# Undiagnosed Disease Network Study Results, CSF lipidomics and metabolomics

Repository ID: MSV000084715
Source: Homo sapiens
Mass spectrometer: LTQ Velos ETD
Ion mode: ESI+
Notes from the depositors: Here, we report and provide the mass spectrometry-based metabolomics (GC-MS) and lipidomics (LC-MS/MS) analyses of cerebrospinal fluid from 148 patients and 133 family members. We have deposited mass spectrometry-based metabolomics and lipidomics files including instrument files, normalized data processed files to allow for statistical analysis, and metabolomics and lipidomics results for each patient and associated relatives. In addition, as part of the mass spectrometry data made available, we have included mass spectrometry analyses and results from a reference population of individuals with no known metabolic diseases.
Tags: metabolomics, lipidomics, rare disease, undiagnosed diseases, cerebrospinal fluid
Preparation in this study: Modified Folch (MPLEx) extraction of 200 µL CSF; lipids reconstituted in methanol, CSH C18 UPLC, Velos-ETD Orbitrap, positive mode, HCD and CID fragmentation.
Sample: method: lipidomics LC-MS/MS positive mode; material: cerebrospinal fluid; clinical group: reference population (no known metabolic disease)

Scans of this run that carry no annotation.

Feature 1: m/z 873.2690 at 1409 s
309.2244 100
710.5862 93
855.6647 86
854.7013 80
814.7756 59
813.6080 54
711.5543 45
815.6168 42
812.6525 34
796.8491 30
856.6487 28
310.1278 23
826.7682 21
743.4082 20
788.0610 19
837.7993 17
757.4741 16
828.7546 14

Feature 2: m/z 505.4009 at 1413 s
505.4070 100
497.0476 64
407.3449 37
487.3920 30
488.2785 22
447.3294 12
179.1322 8
445.2610 8
385.3102 7
408.2672 7
283.1153 6
459.2879 6
461.3533 6
417.2498 5
420.9706 5
420.1670 4
411.4050 4
462.2919 4

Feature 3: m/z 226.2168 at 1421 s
100.0913 100
86.0969 89
166.1132 83
167.1381 69
141.0974 40
208.1035 35
123.1019 18
150.0736 14
209.1639 11
169.1549 8
184.1775 7
136.1582 4
155.0800 4
185.0833 4
127.1538 3
165.1714 3
142.1797 3

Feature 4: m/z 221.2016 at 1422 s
203.1613 100
204.1503 65
175.1125 49
165.2052 38
162.1024 34
161.0191 33
163.1853 25
135.1650 19
133.1496 16
193.0900 13
177.1880 13
179.2001 12
185.1645 12
164.1190 11
123.0894 10
111.1101 10
209.0023 9
146.9350 8

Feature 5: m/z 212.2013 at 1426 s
86.0964 100
72.0917 57
100.1391 55
141.1219 44
152.1720 25
194.1837 23
153.1542 17
170.2199 9
126.0909 5
180.1216 3

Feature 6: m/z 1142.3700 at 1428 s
908.6190 100
1082.6030 96
484.9093 88
1105.9199 75
822.5632 65
1123.7889 49
1124.8879 49
311.1934 45
902.7340 42
755.3931 39
862.0373 39
1057.5537 32
797.6312 32
934.3629 27
1098.2782 26
1006.5679 24
756.3100 22
356.2027 18

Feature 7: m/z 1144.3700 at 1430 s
1059.4476 100
1086.8613 72
1126.1770 65
1056.3599 55
1126.8979 44
870.7886 35
705.6661 30
823.7308 25
513.1096 24
1031.8571 22
1051.0547 22
892.6804 21
1034.8506 20
764.7719 20
709.6216 19
802.7098 16
1104.0219 16
786.5920 15

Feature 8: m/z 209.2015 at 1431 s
191.0714 100
149.1364 93
167.0457 61
139.0920 54
152.1407 51
192.1881 38
166.1503 18
124.1280 15
151.1469 8
112.9409 5
165.1495 4
135.0928 4
181.1670 4
83.0787 3

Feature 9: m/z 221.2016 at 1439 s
203.1021 100
162.0300 35
161.1004 34
204.1381 33
165.1466 29
175.1247 24
193.0797 24
179.1815 14
177.0249 9
136.0572 9
151.0807 8
125.0792 8
123.0755 7
109.1164 7
149.0218 7
205.7892 6
131.1259 6
133.1156 5

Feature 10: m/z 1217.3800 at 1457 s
1157.2263 100
788.8743 73
1179.8928 62
1057.9854 62
1179.1005 55
933.9896 42
1167.1500 41
989.6199 40
1132.5244 39
847.4382 39
1116.1722 20
1164.8046 19
885.9680 18
1143.7577 16
1001.5707 12
1174.9253 11
505.8798 10
1176.3379 10

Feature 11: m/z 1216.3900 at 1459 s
1177.1221 100
1197.8383 79
1158.6251 74
1198.5696 73
873.8096 63
757.5468 56
854.6908 56
1067.2090 53
934.7271 49
1155.8816 40
1096.2146 37
1131.3794 36
1142.2815 31
517.4476 28
485.2633 28
1096.8984 27
1181.1396 27
1179.8499 26

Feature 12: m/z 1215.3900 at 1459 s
1197.9934 100
852.7677 52
1152.6078 47
1158.0356 45
1136.9559 36
1197.1486 36
963.8260 33
1069.8217 31
1178.8361 30
1147.4863 28
1156.1180 27
385.4373 26
960.1318 25
834.8626 25
905.9427 23
1157.3679 23
987.6295 23
1130.5946 22

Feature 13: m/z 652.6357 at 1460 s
634.5917 100
635.3786 86
592.5007 43
594.8060 27
297.2647 24
593.3772 21
636.2836 19
607.6102 18
568.0575 17
311.3081 17
581.3616 15
385.3932 14
577.7658 13
620.6687 13
386.2813 13
408.2413 13
451.3518 12
523.5203 12

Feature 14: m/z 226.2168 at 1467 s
100.1043 100
86.1172 92
166.0762 89
167.1463 58
141.1396 55
208.2031 36
123.1060 19
209.1808 13
140.1872 8
169.1918 7
184.2237 6
155.1875 5
184.9978 4
180.1446 4

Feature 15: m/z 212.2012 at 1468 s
86.0952 100
100.0932 52
141.1003 49
72.0664 43
152.0478 25
194.1242 17
153.1204 16
154.1043 16
123.1029 16
195.2338 13
170.1800 9
169.1685 8
155.1655 5
108.0669 5
166.1640 4
140.1513 3
180.2136 3

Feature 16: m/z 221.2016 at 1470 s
203.1808 100
204.1421 71
162.0651 37
175.1681 37
161.0588 25
179.1254 17
163.0999 15
122.9771 14
177.1467 11
209.1037 8
165.0777 7
125.1238 6

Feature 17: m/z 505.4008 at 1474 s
505.4000 100
496.8423 49
487.3193 29
488.2233 26
497.4900 24
447.2474 14
445.2048 12
446.2603 7
377.1761 7
407.0029 6
421.3412 6
428.3412 5
283.1441 5
416.9720 5
393.8687 4
235.0001 4
448.2382 4
431.1728 4

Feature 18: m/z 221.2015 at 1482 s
203.0807 100
204.1543 63
162.0677 52
161.0785 51
175.1562 27
163.1136 25
193.2046 24
179.0767 18
165.2083 18
147.1546 18
180.1150 15
173.1196 12
209.0511 9
119.0798 7
137.0980 7
98.1267 7
111.0127 7
125.0168 6

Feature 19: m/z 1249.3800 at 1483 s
237.0803 100
238.0809 22
239.0765 15
223.0621 12
207.0699 10
1175.9358 7
745.0112 7
231.2281 6
358.3281 6
531.8914 6
357.1760 6
929.2889 6
121.0176 5
319.8260 5
99.9968 5

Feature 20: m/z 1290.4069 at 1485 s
1021.2419 100
1273.8699 98
1282.3916 72
1109.2167 72
1034.8741 70
1273.0879 69
1231.7916 61
1004.4845 54
985.0340 48
643.3884 47
1236.8145 43
1256.3329 43
1202.5593 41
1226.8859 39
617.5373 39
909.7874 36
1234.8210 35
329.1418 35

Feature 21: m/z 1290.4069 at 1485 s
1272.0923 100
1284.1161 97
1131.3108 78
1090.7905 65
1180.3738 55
367.2788 46
814.6946 45
1259.4802 44
1244.4155 42
1204.9531 41
1221.9873 38
1229.1411 37
906.9136 37
843.6866 35
1273.7920 32
1224.5449 32
1207.6263 30
720.9845 29

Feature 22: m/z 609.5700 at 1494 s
267.5309 100
268.5734 90
249.6738 22
250.6857 19
137.4755 17

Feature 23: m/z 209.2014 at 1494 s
209.1981 100
191.0381 50
182.2021 36
149.0755 35
167.0886 22
139.1436 22
192.1281 12
182.8162 2
163.0157 2
181.1954 2
86.0875 2
168.0739 2

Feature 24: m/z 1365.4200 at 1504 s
1351.4359 100
1303.0696 83
1091.1423 80
1306.1949 67
1348.1318 63
1275.5358 58
1334.8220 50
1307.2301 45
1082.7577 43
1305.5353 38
974.5653 38
1329.4512 30
1341.5514 26
1347.2222 11

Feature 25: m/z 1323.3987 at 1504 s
237.0798 100
238.0804 18
239.0759 10
223.0637 10
207.0692 5
225.0462 5
221.0830 5
168.9473 5
262.9008 4
312.0963 4
369.7646 4
977.0222 4
1066.0377 4
504.2938 3
299.0609 3
360.3150 3
1145.9438 3
771.2232 3

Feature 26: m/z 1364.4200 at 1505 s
1328.8942 100
850.0140 74
1346.1876 72
1262.0591 67
1047.9836 67
1121.9320 60
1304.9771 60
810.5935 57
1214.4897 51
1330.1288 50
325.3298 45
1137.0490 37
1333.8347 37
1164.0426 36
1240.3986 30
475.2408 30
1306.1229 29
1253.8585 28

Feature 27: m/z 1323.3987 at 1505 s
237.0799 100
238.0809 18
223.0644 11
207.0693 5
163.0602 5
780.7334 4
91.0490 4
1304.1075 4
970.1922 4
406.4508 4
130.1438 3
1289.7911 3
365.1942 3

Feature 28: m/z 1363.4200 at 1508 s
1345.4890 100
1302.9011 71
1128.6473 68
1328.2166 49
1272.4624 47
1278.6995 39
1213.6403 34
982.7853 33
980.9714 30
1215.2905 30
1320.7230 29
1277.5309 28
720.4103 25
1206.1106 25
1325.3079 24
1051.7466 23
1042.8344 23
1063.8514 21

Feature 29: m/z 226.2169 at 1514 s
100.0799 100
166.0783 97
86.1026 86
167.1317 57
141.1116 48
208.1729 17
168.1406 15
150.1990 13
209.1779 9
140.1198 6
184.2256 6
180.2298 4
122.1420 3
155.1573 3

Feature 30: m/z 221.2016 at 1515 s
203.2100 100
204.1618 61
162.0599 48
161.0636 43
179.1693 34
175.2012 29
193.1499 24
177.2061 23
163.1781 21
165.2044 15
109.1051 9
180.1025 8
125.0507 7
113.0397 7
133.1610 6
159.0505 6
173.1834 6
209.1629 6

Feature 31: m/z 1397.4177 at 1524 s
237.0798 100
238.0796 17
223.0644 12
163.0611 10
239.0762 8
311.0995 6
913.5834 5
430.0816 5
1260.7527 5
323.7465 4
457.4062 4
225.0485 4
679.4008 4
186.1038 4
103.8869 4
366.2245 4
287.1625 4
858.9541 4

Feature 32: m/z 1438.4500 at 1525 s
1420.8785 100
1388.5607 93
1350.3011 70
577.2816 69
1380.2168 65
1353.4812 56
1376.4047 49
1352.7190 47
1067.8641 45
1380.9163 44
1343.2269 43
936.5856 39
1120.2972 34
1419.2883 32
1372.1436 32
656.2122 32
1340.5690 30
1050.9922 27

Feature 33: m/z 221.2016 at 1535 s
203.1646 100
204.1486 59
162.0384 24
161.0594 23
193.1703 20
163.1217 13
135.1773 11
208.9124 9
123.1647 8
177.2237 7
137.1016 6
95.1237 6
179.9792 6
111.1147 5

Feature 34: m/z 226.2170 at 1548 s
226.2191 100
166.0978 47
100.0772 46
86.1042 42
167.1350 28
141.0870 24
208.1579 12
168.1417 10
209.1463 5
184.1266 3
127.0812 3
140.1350 2
154.1864 2

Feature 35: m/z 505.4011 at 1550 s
505.3990 100
496.8962 43
487.5099 34
497.5106 20
488.3377 17
253.1294 15
445.2617 13
447.2598 10
423.3801 6
470.3564 4
268.9400 4
461.3275 4
420.1812 4
387.2733 4
405.2199 3
385.1405 3
332.9354 3
389.2407 3

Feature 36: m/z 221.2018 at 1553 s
203.1348 100
204.1975 63
162.0861 54
161.0887 44
193.0537 36
175.1863 27
165.1099 14
173.1158 13
150.1217 12
180.0578 12
111.0726 10
189.1146 10
113.1369 10
137.1057 9
136.1288 7
179.1601 6
159.1601 5

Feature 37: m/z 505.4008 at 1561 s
496.8460 100
487.4024 42
445.1687 33
447.2133 29
497.5197 27
253.0200 25
446.2327 23
488.3692 22
417.1426 14
463.4643 13
420.3799 12
461.1783 11
448.2250 11
311.2858 11
469.2882 9
421.1887 9
371.0937 8
281.2074 8

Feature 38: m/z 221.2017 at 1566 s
203.1271 100
204.2109 47
161.0938 26
161.9985 23
175.1538 23
193.1865 22
165.1207 16
164.1772 12
173.1517 12
177.1511 10
150.1846 9
163.1439 8
151.1318 8
209.0591 8
185.1228 7
172.1625 7
147.0643 6
124.9037 5

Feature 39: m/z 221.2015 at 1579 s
203.1559 100
204.1469 46
162.0423 31
193.0579 31
161.1010 26
179.1884 18
173.2109 18
165.1718 14
209.0564 13
164.2002 9
177.9836 7
185.1773 7
151.1379 6
175.1112 6
180.1129 5
163.0302 5
177.1457 5
133.1079 5

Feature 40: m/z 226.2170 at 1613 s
100.1248 100
166.1152 95
86.1071 87
167.1120 59
141.1175 57
208.1651 23
123.1179 17
168.2003 15
209.1997 12
169.1852 9
184.2152 8
99.0921 5
126.1540 3

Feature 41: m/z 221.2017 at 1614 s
221.1994 100
203.1312 10
204.1478 5
162.1296 4
193.1762 3
161.0619 2
175.2130 2
164.1633 1
179.0586 1
177.1931 1
136.1701 1
165.1917 1
150.1779 1
163.2014 1

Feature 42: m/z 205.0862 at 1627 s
205.0863 100
163.1104 17

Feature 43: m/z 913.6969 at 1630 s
375.1737 100
431.2359 69
369.3497 42
487.3068 18
907.3153 16
787.8604 16
386.9111 15
171.1690 15
285.3268 15
276.6972 14
870.6349 14
529.9948 13
479.5026 13
520.5665 12

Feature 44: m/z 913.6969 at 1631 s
545.3497 100
544.5087 4

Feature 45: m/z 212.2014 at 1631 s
100.1299 100
141.1131 78
152.1270 47
153.1202 28
194.1424 24
123.1640 23
154.2034 22
195.2034 15
57.9321 13
155.1685 13
170.1424 11
127.1324 11
122.0957 6
111.0362 6
166.2135 5
112.0852 4
69.0731 4
136.1440 4

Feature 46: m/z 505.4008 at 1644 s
496.9186 100
487.3275 44
447.1293 35
445.1427 29
252.9147 28
488.2252 25
419.8022 12
391.3617 10
444.0364 10
469.3990 8
429.3006 7
283.0707 7
384.1863 6
459.1893 6
268.8018 6
307.0402 5
448.2393 5
461.2229 5

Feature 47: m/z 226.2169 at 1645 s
100.0820 100
86.1109 92
166.1243 84
141.0859 61
167.1843 58
168.1906 26
208.2486 23
209.1557 15
72.0820 14
184.1693 7
180.2212 5
155.1473 5
127.1533 5
136.1642 4

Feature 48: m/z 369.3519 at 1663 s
369.3571 100
243.2009 69
233.2253 45
161.1555 44
287.2217 43
135.1189 41
259.2165 39
257.2134 38
203.1511 36
189.1725 34
147.1091 31
273.2374 28
175.1555 26
215.1802 26
149.1875 21
229.1682 20
219.2040 18
247.2478 17

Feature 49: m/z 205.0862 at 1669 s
205.0866 100
182.9672 24

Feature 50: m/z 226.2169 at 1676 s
100.1185 100
86.1223 96
166.0614 68
167.1960 62
141.1427 50
168.1486 25
208.1872 23
123.1577 14
150.1641 12
209.1835 11
185.1332 4
155.2031 4
127.0984 4

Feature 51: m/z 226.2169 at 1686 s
100.1191 100
166.1055 87
86.0998 84
141.1063 66
167.1712 51
208.2122 28
168.2051 23
123.1407 18
184.2367 14
209.1228 12
150.1961 12
169.0641 11
140.0930 9
152.0908 5
127.1452 4
185.1082 4
136.1558 3

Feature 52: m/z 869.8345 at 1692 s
582.5516 100
584.5680 40
95.0856 5
109.1012 3
253.2542 3
123.1179 3

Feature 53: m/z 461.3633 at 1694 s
289.0818 100
141.1204 78
303.1307 77
155.0830 60
99.0621 44
321.1787 35
85.0696 35
307.1501 31
443.4066 13
149.0532 9
113.1465 7
302.1937 6
401.1377 6
403.1916 5
287.9932 4
452.8604 4

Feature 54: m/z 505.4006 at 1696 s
496.9991 100
487.4733 56
488.3243 28
445.2581 11
341.8307 11
447.3114 9
253.0256 9
429.2924 8
432.1912 8
367.2365 7
387.2231 7
463.2571 7
446.3354 7
420.2066 6
449.2345 6
448.3084 6
329.3023 5
420.8907 5

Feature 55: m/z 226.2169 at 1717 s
166.0445 100
100.1221 99
167.1289 86
86.0959 81
141.1142 55
208.2339 32
150.1509 16
123.1200 16
209.1647 12
184.0580 11
169.1380 9
155.1995 7
126.0309 4
140.1786 4

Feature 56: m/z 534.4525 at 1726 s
517.4128 100
516.3867 75
476.1782 49
477.3282 48
449.1561 36
385.2545 36
453.0753 35
474.3112 35
525.4633 31
475.3241 26
186.2088 21
499.4575 19
493.2711 18
461.4013 17
460.3891 13
471.2884 13
498.5450 11
459.3143 11

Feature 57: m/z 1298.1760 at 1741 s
1198.9757 100
657.4647 86
815.2222 82
929.6069 79
390.6534 76
91.1198 73
388.8938 71
1209.5452 69
222.7794 69
986.6906 68
521.5784 68
472.4964 61
1234.9778 60
1234.8456 58

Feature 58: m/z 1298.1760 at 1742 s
1280.1382 100
1282.1447 33
1250.2682 31
1283.0388 28
1256.3744 19
1281.2958 19
1289.7955 18
1253.1340 15
1043.2909 14
947.3630 14
655.2750 14
1267.5288 13
1183.9667 13
956.8127 13
1214.0388 12
1044.7091 12
1241.0513 12
1283.9094 11

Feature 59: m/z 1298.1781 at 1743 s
1279.0203 100
1279.9730 51
1266.7765 47
1248.7704 42
1281.0217 39
673.7093 34
1238.0570 31
1282.0239 29
1212.8539 29
1289.0094 24
1263.1664 21
1238.7893 18
1240.1997 18
1267.4653 16
1258.6729 15
965.6330 11
1236.9027 11
1251.9363 11

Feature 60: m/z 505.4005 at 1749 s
505.3987 100
496.9178 65
487.3902 32
447.2329 24
488.3518 15
445.1298 13
446.1482 7
497.7762 5
463.2708 5
387.1882 4
319.1930 4
428.1580 4
389.3593 4
423.2123 3
431.3094 3
461.3230 3
459.1608 3
421.1069 3

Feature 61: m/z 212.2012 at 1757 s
100.0886 100
152.1263 58
153.1870 39
194.1403 24
123.1118 23
170.2197 17
127.1051 17
195.1708 16
108.1209 10
114.1438 8
166.1892 7
128.1404 4
125.0981 3
184.1775 3
124.1036 3

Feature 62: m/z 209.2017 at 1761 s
191.0302 100
149.0907 79
139.1266 55
167.0664 54
192.2189 51
100.1275 32
124.1467 22
206.2391 7
163.1612 7
113.1168 5
125.0188 4
151.0965 3

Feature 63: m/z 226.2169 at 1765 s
166.1166 100
100.1171 82
167.1871 64
141.1249 49
168.1734 22
208.1387 21
150.1917 14
209.2505 10
169.1832 9
72.0965 7
152.1082 4
192.1663 3
165.2021 3

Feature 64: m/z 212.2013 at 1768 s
86.1226 100
212.1991 94
100.1111 56
141.1511 47
194.2245 14
195.1925 9
166.1564 6
170.2224 5

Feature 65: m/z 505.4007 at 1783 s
505.4058 100
496.9182 43
487.2248 22
488.2514 21
447.0862 20
445.2047 17
497.5741 11
445.9125 10
420.9183 9
461.0851 7
387.2466 7
448.1565 6
496.3053 6
374.8008 5
355.2231 5
419.8938 5
380.0338 4
385.1202 3

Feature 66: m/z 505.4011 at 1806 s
496.7935 100
487.3991 58
488.3947 51
497.5115 50
445.2684 44
447.1826 35
420.9690 23
446.4283 14
354.9911 13
464.1849 12
420.0947 10
387.3309 10
362.1649 9
423.2045 9
253.2994 8
469.1242 8
303.2309 7
443.1932 7

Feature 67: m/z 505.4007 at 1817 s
505.4070 100
496.8203 55
487.4060 24
447.2303 23
445.3615 17
488.3915 15
497.4582 13
420.0620 11
421.1370 11
446.3352 7
389.1646 7
461.1954 7
355.2270 6
253.2461 5
387.2641 4
399.9872 4
405.3360 4
464.2930 4

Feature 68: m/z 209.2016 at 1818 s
209.2012 100
182.1872 44
149.0179 37
191.0695 34
152.1752 24
166.8186 19
192.1676 19
124.1512 9
153.1605 8
100.1371 5
206.2070 3
138.1536 2
173.0660 2
125.1636 2
163.0995 1

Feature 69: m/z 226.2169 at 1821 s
226.2205 100
166.0956 49
100.1204 38
141.1332 22
168.1964 9
208.1595 9
72.0827 4
209.2216 4
169.2007 4
164.9617 3
180.1755 2
140.1479 2
127.1588 2

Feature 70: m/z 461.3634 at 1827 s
289.0229 100
303.0946 92
141.0769 77
155.0687 61
99.0516 40
307.0998 39
85.0839 38
321.2685 23
403.0147 15
83.0352 11
443.1120 10
148.9599 10
401.1997 9
452.7792 8
301.3533 3

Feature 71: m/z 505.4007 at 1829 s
496.8606 100
447.2620 44
487.4029 38
445.2623 36
488.3779 35
497.5726 26
446.2559 20
420.0137 17
421.1668 12
469.3979 12
405.3131 12
463.3543 11
329.2141 10
389.1748 9
289.3036 8
448.2340 7
464.1020 7
387.1659 7

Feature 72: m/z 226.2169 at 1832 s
226.2138 100
166.1166 59
100.1058 44
86.1142 32
167.1566 26
141.1302 19
208.2012 10
150.1266 10
168.1442 8
209.1643 5
169.1676 5
140.1769 4
185.0775 3
142.1694 2

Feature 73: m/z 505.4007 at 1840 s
496.8347 100
487.3367 52
497.5291 51
445.1994 35
447.1393 35
488.3095 29
421.0246 16
417.3669 14
448.2526 14
464.4314 12
392.0948 12
420.0042 11
443.0013 11
355.1528 10
446.1750 10
267.1870 8
469.1832 8
362.4003 7

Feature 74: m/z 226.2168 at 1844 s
226.2189 100
166.0892 53
100.1196 37
167.1661 27
141.1435 21
168.2047 9
208.1534 8
150.1942 7
209.1540 7
165.1729 2
155.1133 2
180.1009 2
